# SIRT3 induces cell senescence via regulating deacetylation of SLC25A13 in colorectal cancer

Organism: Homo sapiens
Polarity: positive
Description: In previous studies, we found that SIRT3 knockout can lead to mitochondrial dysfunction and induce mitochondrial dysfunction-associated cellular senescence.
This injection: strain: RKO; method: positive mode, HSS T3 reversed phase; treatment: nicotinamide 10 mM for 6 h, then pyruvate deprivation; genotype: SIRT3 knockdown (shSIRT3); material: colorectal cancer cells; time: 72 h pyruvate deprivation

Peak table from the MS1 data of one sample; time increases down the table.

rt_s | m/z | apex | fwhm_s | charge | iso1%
25 | 115.075 | 6.5e5 | 4 | - | -
38 | 115.075 | 6.6e5 | 19 | - | -
60 | 112.006 | 2.1e6 | 3 | - | -
60 | 118.942 | 1.9e6 | 22 | - | -
60 | 136.953 | 1.5e6 | 19 | - | -
60 | 115.075 | 7.1e5 | 19 | - | -
61 | 149.047 | 4.1e5 | 3 | - | -
62 | 221.148 | 6.5e5 | 5 | - | -
62 | 130.602 | 4.6e5 | 5 | - | -
62 | 102.115 | 3.2e5 | 6 | - | -
63 | 83.038 | 1.4e6 | 5 | - | -
63 | 227.943 | 1.0e6 | 7 | - | -
63 | 204.928 | 7.9e5 | 5 | - | -
63 | 244.946 | 7.7e5 | 7 | - | -
63 | 142.034 | 7.2e5 | 6 | - | -
63 | 188.076 | 6.9e5 | 6 | - | -
63 | 83.039 | 6.4e5 | 3 | - | -
63 | 179.590 | 6.0e5 | 6 | - | -
63 | 251.159 | 5.4e5 | 6 | - | -
63 | 234.180 | 5.2e5 | 7 | - | -
63 | 258.988 | 4.3e5 | 5 | - | -
63 | 187.081 | 4.2e5 | 4 | - | -
63 | 172.063 | 4.0e5 | 6 | - | -
63 | 203.075 | 3.8e5 | 6 | - | -
63 | 213.023 | 3.4e5 | 4 | - | -
63 | 179.039 | 3.3e5 | 6 | - | -
63 | 171.043 | 3.3e5 | 5 | - | -
63 | 237.970 | 3.1e5 | 4 | - | -
64 | 87.994 | 5.2e6 | 6 | 1 | 6
64 | 89.107 | 4.0e6 | 10 | - | -
64 | 111.009 | 4.0e6 | 6 | - | -
64 | 147.050 | 4.0e6 | 6 | 1 | 12
64 | 156.013 | 3.8e6 | 6 | 1 | 10
64 | 174.024 | 2.9e6 | 6 | 1 | 10
64 | 170.065 | 2.7e6 | 7 | - | -
64 | 152.035 | 2.5e6 | 6 | 1 | 10
64 | 241.998 | 2.5e6 | 5 | 1 | 27
64 | 118.035 | 2.4e6 | 7 | 1 | 14
64 | 175.044 | 2.4e6 | 6 | - | -
64 | 168.050 | 2.0e6 | 6 | - | -
64 | 169.045 | 1.9e6 | 7 | - | -
64 | 159.050 | 1.9e6 | 6 | - | -
64 | 114.987 | 1.7e6 | 7 | 1 | 12
64 | 83.536 | 1.7e6 | 6 | - | -
64 | 94.045 | 1.7e6 | 6 | - | -
64 | 163.044 | 1.6e6 | 6 | - | -
64 | 101.025 | 1.5e6 | 7 | - | -
64 | 133.998 | 1.5e6 | 6 | - | -
64 | 83.038 | 1.4e6 | 5 | - | -
64 | 221.930 | 1.3e6 | 8 | - | -
64 | 117.039 | 1.2e6 | 6 | - | -
64 | 235.973 | 1.2e6 | 5 | - | -
64 | 249.924 | 1.2e6 | 7 | - | -
64 | 127.024 | 1.2e6 | 6 | - | -
64 | 147.024 | 1.1e6 | 6 | - | -
64 | 77.009 | 1.0e6 | 7 | - | -
64 | 165.060 | 1.0e6 | 6 | - | -
64 | 84.012 | 8.9e5 | 7 | - | -
64 | 83.015 | 8.6e5 | 6 | - | -
64 | 177.024 | 8.3e5 | 7 | - | -
64 | 193.055 | 7.2e5 | 5 | - | -
64 | 198.060 | 6.4e5 | 7 | - | -
64 | 201.096 | 6.3e5 | 8 | - | -
64 | 119.019 | 6.2e5 | 5 | - | -
64 | 231.034 | 4.7e5 | 5 | - | -
64 | 185.065 | 4.5e5 | 6 | - | -
64 | 189.024 | 4.4e5 | 6 | - | -
64 | 160.045 | 4.3e5 | 4 | - | -
64 | 177.042 | 4.2e5 | 3 | - | -
64 | 170.029 | 4.1e5 | 6 | - | -
64 | 135.050 | 4.1e5 | 7 | - | -
64 | 358.172 | 4.0e5 | 4 | - | -
64 | 317.899 | 3.7e5 | 4 | - | -
64 | 286.957 | 3.6e5 | 3 | - | -
64 | 255.937 | 3.5e5 | 5 | - | -
64 | 261.029 | 3.5e5 | 3 | - | -
64 | 109.597 | 3.4e5 | 5 | - | -
64 | 190.988 | 3.3e5 | 4 | - | -
64 | 132.014 | 3.2e5 | 4 | - | -
64 | 132.076 | 3.2e5 | 5 | - | -
64 | 186.060 | 3.1e5 | 3 | - | -
64 | 184.045 | 3.1e5 | 4 | - | -
64 | 157.034 | 3.1e5 | 4 | - | -
65 | 112.112 | 3.6e6 | 15 | - | -
65 | 91.543 | 1.3e6 | 7 | - | -
65 | 91.045 | 4.7e5 | 6 | - | -
66 | 133.097 | 2.9e6 | 4 | - | -
66 | 215.087 | 6.7e5 | 3 | - | -
66 | 146.159 | 3.3e5 | 10 | - | -
67 | 147.168 | 3.6e6 | 14 | - | -
67 | 268.959 | 1.9e6 | 3 | - | -
67 | 318.936 | 1.8e6 | 3 | - | -
67 | 386.923 | 1.3e6 | 3 | - | -
67 | 454.910 | 1.1e6 | 4 | - | -
67 | 124.039 | 1.0e6 | 5 | - | -
67 | 253.908 | 9.0e5 | 4 | - | -
67 | 129.102 | 3.8e5 | 4 | - | -
67 | 154.979 | 1.3e6 | 7 | - | -
67 | 590.883 | 1.0e6 | 4 | - | -
67 | 522.897 | 9.4e5 | 5 | - | -
67 | 225.913 | 7.2e5 | 3 | - | -
67 | 658.871 | 7.1e5 | 5 | - | -
67 | 136.969 | 5.5e5 | 4 | - | -
67 | 147.162 | 5.1e5 | 12 | - | -
67 | 177.995 | 3.3e5 | 4 | - | -
68 | 96.841 | 8.9e5 | 7 | - | -
68 | 624.377 | 4.6e5 | 4 | - | -
68 | 211.093 | 4.4e5 | 11 | - | -
68 | 590.383 | 4.1e5 | 3 | - | -
68 | 146.171 | 3.5e5 | 5 | - | -
68 | 179.067 | 3.1e5 | 8 | - | -
69 | 476.904 | 5.0e6 | 6 | 1 | 19
69 | 544.891 | 4.8e6 | 6 | 1 | 20
69 | 612.878 | 3.6e6 | 6 | 1 | 23
69 | 309.202 | 3.3e6 | 12 | - | -
69 | 680.865 | 3.2e6 | 6 | 1 | 25
69 | 203.222 | 2.4e6 | 10 | - | -
69 | 589.882 | 1.5e6 | 4 | - | -
69 | 725.856 | 1.4e6 | 5 | - | -
69 | 657.869 | 1.4e6 | 5 | 2 | 42
69 | 156.076 | 1.3e6 | 4 | - | -
69 | 952.814 | 1.3e6 | 5 | 1 | 37
69 | 623.875 | 1.3e6 | 5 | - | -
69 | 793.843 | 1.2e6 | 4 | 1 | 42
69 | 226.961 | 1.2e6 | 6 | - | -
69 | 424.891 | 1.1e6 | 5 | - | -
69 | 301.139 | 1.1e6 | 10 | - | -
69 | 288.917 | 1.0e6 | 6 | - | -
69 | 166.047 | 1.0e6 | 12 | - | -
69 | 124.073 | 1.0e6 | 7 | - | -
69 | 356.904 | 1.0e6 | 5 | - | -
69 | 827.836 | 9.9e5 | 3 | - | -
69 | 152.067 | 8.3e5 | 11 | - | -
69 | 895.824 | 7.4e5 | 3 | - | -
69 | 555.888 | 7.0e5 | 4 | - | -
69 | 181.083 | 6.9e5 | 11 | - | -
69 | 82.027 | 6.6e5 | 10 | - | -
69 | 929.817 | 6.6e5 | 3 | 1 | 56
69 | 492.878 | 6.3e5 | 5 | - | -
69 | 140.031 | 6.2e5 | 10 | - | -
69 | 137.093 | 5.7e5 | 7 | - | -
69 | 1020.800 | 5.6e5 | 5 | - | -
69 | 237.145 | 5.5e5 | 9 | - | -
69 | 1031.797 | 5.1e5 | 3 | - | -
69 | 764.826 | 5.1e5 | 3 | - | -
69 | 167.067 | 5.0e5 | 9 | - | -
69 | 270.976 | 4.6e5 | 4 | - | -
69 | 277.212 | 4.0e5 | 9 | - | -
69 | 832.812 | 3.8e5 | 4 | - | -
69 | 209.114 | 3.8e5 | 3 | - | -
69 | 226.932 | 3.4e5 | 4 | - | -
69 | 165.015 | 3.1e5 | 3 | - | -
69 | 132.987 | 3.0e5 | 3 | - | -
69 | 110.071 | 3.0e5 | 3 | - | -
70 | 974.808 | 4.9e6 | 4 | 1 | 17
70 | 642.859 | 4.4e6 | 4 | 1 | 15
70 | 676.853 | 4.0e6 | 4 | 1 | 20
70 | 710.847 | 3.9e6 | 4 | - | -
70 | 736.853 | 3.7e6 | 4 | 1 | 16
70 | 608.866 | 3.6e6 | 4 | - | -
70 | 113.057 | 3.3e6 | 12 | - | -
70 | 744.840 | 3.3e6 | 4 | - | -
70 | 778.833 | 2.8e6 | 4 | - | -
70 | 574.873 | 2.7e6 | 4 | - | -
70 | 748.852 | 2.6e6 | 6 | 1 | 26
70 | 327.050 | 2.5e6 | 6 | - | -
70 | 804.840 | 2.5e6 | 4 | - | -
70 | 185.041 | 2.4e6 | 12 | - | -
70 | 872.827 | 2.3e6 | 4 | - | -
70 | 812.827 | 2.3e6 | 4 | - | -
70 | 884.826 | 2.2e6 | 5 | 1 | 30
70 | 816.839 | 2.1e6 | 5 | 1 | 31
70 | 1042.795 | 1.9e6 | 4 | - | -
70 | 846.821 | 1.9e6 | 4 | - | -
70 | 532.892 | 1.9e6 | 4 | - | -
70 | 880.814 | 1.7e6 | 4 | - | -
70 | 940.815 | 1.5e6 | 4 | - | -
70 | 540.879 | 1.4e6 | 4 | - | -
70 | 691.862 | 1.4e6 | 5 | - | -
70 | 601.381 | 1.4e6 | 4 | 2 | 40
70 | 669.368 | 1.4e6 | 4 | - | -
70 | 531.011 | 1.3e6 | 4 | - | -
70 | 195.098 | 1.2e6 | 11 | - | -
70 | 635.374 | 1.2e6 | 4 | - | -
70 | 239.161 | 1.2e6 | 10 | - | -
70 | 259.063 | 1.1e6 | 7 | - | -
70 | 759.849 | 1.1e6 | 4 | 1 | 39
70 | 914.808 | 1.0e6 | 4 | - | -
70 | 463.024 | 1.0e6 | 4 | - | -
70 | 106.026 | 1.0e6 | 12 | - | -
70 | 699.849 | 1.0e6 | 3 | - | -
70 | 78.095 | 9.9e5 | 4 | - | -
70 | 167.031 | 9.8e5 | 11 | - | -
70 | 767.835 | 9.6e5 | 4 | - | -
70 | 609.368 | 9.6e5 | 4 | - | -
70 | 737.355 | 9.5e5 | 4 | 2 | 61
70 | 711.348 | 9.4e5 | 4 | - | -
70 | 631.862 | 8.5e5 | 4 | - | -
70 | 703.360 | 8.4e5 | 4 | - | -
70 | 598.998 | 8.3e5 | 4 | - | -
